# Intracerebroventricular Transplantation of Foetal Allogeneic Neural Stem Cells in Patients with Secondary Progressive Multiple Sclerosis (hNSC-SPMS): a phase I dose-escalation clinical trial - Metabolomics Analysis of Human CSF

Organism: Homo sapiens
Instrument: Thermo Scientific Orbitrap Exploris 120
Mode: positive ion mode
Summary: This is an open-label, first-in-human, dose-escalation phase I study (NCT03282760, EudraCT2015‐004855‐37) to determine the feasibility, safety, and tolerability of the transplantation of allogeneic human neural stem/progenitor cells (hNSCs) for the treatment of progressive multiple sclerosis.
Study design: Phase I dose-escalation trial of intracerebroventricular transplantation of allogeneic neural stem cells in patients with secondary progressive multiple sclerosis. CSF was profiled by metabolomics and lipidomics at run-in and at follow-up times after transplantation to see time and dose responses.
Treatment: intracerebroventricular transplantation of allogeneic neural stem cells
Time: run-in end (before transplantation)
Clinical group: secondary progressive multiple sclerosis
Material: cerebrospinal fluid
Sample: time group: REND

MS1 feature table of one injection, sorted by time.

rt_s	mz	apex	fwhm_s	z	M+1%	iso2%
201	693.117	2.0e5	2	1	55	38
201	691.138	1.5e5	2	-	-	-
201	686.183	1.4e5	2	-	-	-
201	747.152	9.9e4	1	-	-	-
201	932.206	6.5e4	1	-	-	-
201	668.177	4.6e4	1	-	-	-
201	834.600	9.3e4	5	-	-	-
201	833.587	7.5e4	2	-	-	-
201	931.204	6.6e4	2	-	-	-
201	140.068	2.1e5	1	1	11	-
201	556.860	5.0e4	4	-	-	-
201	174.029	4.5e4	1	-	-	-
202	248.148	1.4e5	3	2	29	-
202	386.275	1.3e5	2	2	47	-
202	739.607	2.0e5	2	1	41	14
202	449.285	8.2e4	2	-	-	-
202	565.430	6.4e4	2	2	54	-
203	341.305	6.3e5	2	1	25	-
203	267.268	5.6e4	2	-	-	-
203	83.060	2.1e5	1	-	-	-
203	845.113	4.6e5	1	1	61	50
203	723.165	6.4e4	2	-	-	-
203	724.165	4.8e4	2	1	72	-
203	619.099	3.9e5	2	1	46	34
203	614.143	2.6e5	1	1	46	33
203	840.157	1.2e5	1	-	-	-
203	805.150	8.5e4	1	-	-	-
203	806.150	7.8e4	1	-	-	-
203	799.142	7.1e4	2	1	71	56
203	373.081	6.7e4	2	-	-	-
203	806.244	6.5e4	1	-	-	-
203	807.147	6.4e4	1	-	-	-
203	807.245	6.4e4	1	1	71	-
203	579.106	4.8e4	2	-	-	-
204	817.194	6.0e5	4	1	67	52
204	147.984	3.3e5	8	-	-	-
204	105.954	1.4e5	12	-	-	-
204	841.158	1.1e5	1	1	72	56
204	701.138	6.3e4	4	1	58	42
204	100.112	6.3e4	17	-	-	-
204	883.261	5.4e4	2	1	46	-
204	145.985	5.5e5	2	-	-	-
204	103.956	3.0e5	3	-	-	-
204	880.264	1.3e5	4	1	86	-
204	879.165	1.0e5	6	1	77	62
204	101.071	9.1e4	2	-	-	-
204	873.160	5.4e4	3	1	73	70
204	101.108	4.5e4	2	-	-	-
204	124.087	4.9e5	1	-	-	-
204	113.071	4.0e5	2	-	-	-
204	83.060	3.7e5	1	-	-	-
204	87.092	2.4e5	1	-	-	-
204	925.174	7.3e4	3	1	91	66
204	649.125	6.7e4	5	1	55	54
204	100.076	6.7e4	16	-	-	-
204	702.214	5.0e5	3	1	55	41
204	626.216	1.2e5	3	-	-	-
204	878.246	9.4e4	2	1	66	-
205	882.262	7.9e4	4	-	-	-
205	631.172	5.7e4	2	1	54	-
205	746.155	1.7e5	5	-	-	-
205	595.137	8.7e4	4	-	-	-
205	171.149	6.9e4	18	-	-	-
205	655.133	4.7e4	5	-	-	-
205	698.500	4.4e4	3	1	54	-
205	121.966	5.4e5	20	-	-	-
205	559.095	1.1e5	2	1	44	28
205	691.398	6.6e4	2	-	-	-
205	554.140	5.2e4	2	-	-	-
205	627.216	5.0e4	4	-	-	-
205	745.154	2.0e5	5	-	-	-
206	670.468	5.5e5	3	1	41	13
206	110.522	4.8e4	4	-	-	-
206	727.144	1.1e5	4	1	62	46
206	521.119	7.1e4	2	-	-	-
206	857.107	6.4e4	2	-	-	-
206	748.152	5.3e4	5	-	-	-
206	789.118	5.0e4	2	1	57	-
206	835.124	2.8e5	3	1	62	52
206	767.136	2.3e5	4	-	-	-
207	147.977	6.0e4	8	-	-	-
207	877.161	1.0e5	4	-	-	-
207	859.130	8.6e4	3	1	73	61
207	88.076	8.2e4	20	-	-	-
207	725.144	5.3e4	4	-	-	-
207	693.117	2.0e5	3	1	67	45
207	854.175	9.0e4	2	1	47	42
207	688.162	8.1e4	3	-	-	-
207	709.148	5.2e4	3	1	67	-
207	878.161	1.0e5	3	-	-	-
207	411.094	8.6e4	20	-	-	-
207	940.230	4.7e4	4	1	86	-
208	83.060	2.7e5	1	-	-	-
208	87.092	1.6e5	2	-	-	-
208	124.087	3.7e5	2	-	-	-
208	689.162	6.0e4	4	1	64	-
208	103.956	2.7e5	2	-	-	-
210	776.233	1.2e5	4	1	62	38
210	99.055	4.6e5	2	-	-	-
210	101.071	1.2e5	1	-	-	-
210	695.114	7.0e4	2	-	-	-
210	671.135	5.3e4	3	1	64	44
211	526.126	4.7e4	3	-	-	-
211	124.087	7.7e5	1	1	7	-
211	113.071	7.6e5	2	-	-	-
211	83.060	5.8e5	2	-	-	-
211	85.076	5.5e5	2	-	-	-
211	743.260	2.5e5	4	1	64	39
211	87.092	2.0e5	2	-	-	-
211	128.118	2.0e5	2	-	-	-
211	140.082	1.9e5	2	-	-	-
211	126.103	1.5e5	3	-	-	-
211	111.092	1.4e5	2	-	-	-
211	163.098	1.3e5	3	-	-	-
211	738.305	1.2e5	4	1	61	35
211	110.071	1.1e5	2	-	-	-
211	107.061	1.0e5	2	-	-	-
211	95.061	9.6e4	2	-	-	-
211	112.087	8.4e4	3	-	-	-
211	770.135	7.2e4	3	1	42	-
211	153.113	6.8e4	3	-	-	-
211	724.164	6.7e4	2	-	-	-
211	82.053	6.6e4	3	-	-	-
211	149.082	6.0e4	5	-	-	-
211	108.068	5.5e4	2	-	-	-
211	110.522	5.2e4	3	-	-	-
211	719.209	5.1e4	2	1	52	-
211	138.066	5.1e4	2	-	-	-
211	767.136	2.8e5	4	1	70	50
211	529.085	2.2e5	3	1	34	27
211	935.221	2.0e5	8	-	-	-
211	953.207	4.6e4	7	1	63	-
212	524.129	1.5e5	3	1	34	-
212	892.232	1.1e5	6	-	-	-
212	112.112	4.5e4	16	-	-	-
212	889.233	2.7e5	7	1	76	81
212	951.209	6.4e4	7	-	-	-
212	954.303	6.4e4	8	1	68	-
212	431.068	6.0e4	2	-	-	-
212	507.103	5.9e4	3	-	-	-
212	427.221	5.5e4	16	-	-	-
212	593.158	2.5e5	2	1	53	31
212	703.455	2.3e5	4	1	51	-
212	698.500	9.6e4	4	1	59	-
212	936.220	7.1e4	7	-	-	-
212	105.043	5.6e4	4	-	-	-
213	103.956	2.9e5	4	-	-	-
213	667.177	1.2e5	5	1	60	41
213	464.130	1.1e5	9	-	-	-
213	950.286	9.6e4	5	1	85	-
213	745.154	7.6e4	2	1	47	49
213	727.144	6.9e4	2	1	73	44
213	893.231	6.9e4	5	1	42	-
213	780.191	5.2e5	2	1	73	52
213	147.984	2.8e5	4	-	-	-
213	948.198	9.7e4	9	-	-	-
213	953.305	7.2e4	8	-	-	-
213	952.209	6.1e4	6	-	-	-
213	284.295	4.6e4	2	-	-	-
213	808.224	4.5e4	2	-	-	-
213	135.003	1.4e5	16	-	-	-
214	145.986	5.6e5	11	-	-	-
214	228.956	5.8e4	7	-	-	-
214	110.522	4.7e4	5	-	-	-
214	952.304	7.9e4	6	-	-	-
214	676.865	5.4e4	12	-	-	-
214	743.174	4.5e4	4	-	-	-
214	103.955	2.5e5	1	-	-	-
214	945.200	1.8e5	9	1	78	71
214	769.115	4.6e4	4	1	49	45
215	498.901	5.6e5	24	-	-	-
215	103.956	2.7e5	3	-	-	-
215	647.166	8.5e4	2	1	60	43
215	363.930	6.5e4	14	-	-	-
215	184.986	6.2e4	19	-	-	-
215	744.853	5.7e4	13	-	-	-
215	642.211	5.0e4	3	1	57	-
215	949.197	4.5e4	9	-	-	-
215	294.939	4.9e5	19	-	-	-
215	99.055	4.8e5	1	-	-	-
215	718.209	4.1e5	2	1	58	39
215	216.923	1.7e5	19	-	-	-
215	95.061	4.8e4	2	-	-	-
216	352.898	7.7e4	19	-	-	-
216	218.920	5.8e4	18	-	-	-
216	843.134	5.5e4	2	1	73	51
216	855.207	4.4e4	6	1	73	-
216	124.087	4.2e5	2	-	-	-
216	163.098	1.5e5	2	-	-	-
216	313.274	1.2e5	1	-	-	-
216	404.236	1.2e5	17	1	25	-
216	141.102	7.6e4	16	-	-	-
216	488.873	7.1e4	11	-	-	-
216	165.113	5.8e4	3	-	-	-
216	176.106	5.7e4	2	-	-	-
216	332.288	5.5e4	2	-	-	-
216	179.093	5.3e4	2	-	-	-
217	113.071	7.0e5	1	-	-	-
217	83.061	3.2e5	1	-	-	-
217	610.185	2.0e5	5	1	50	30
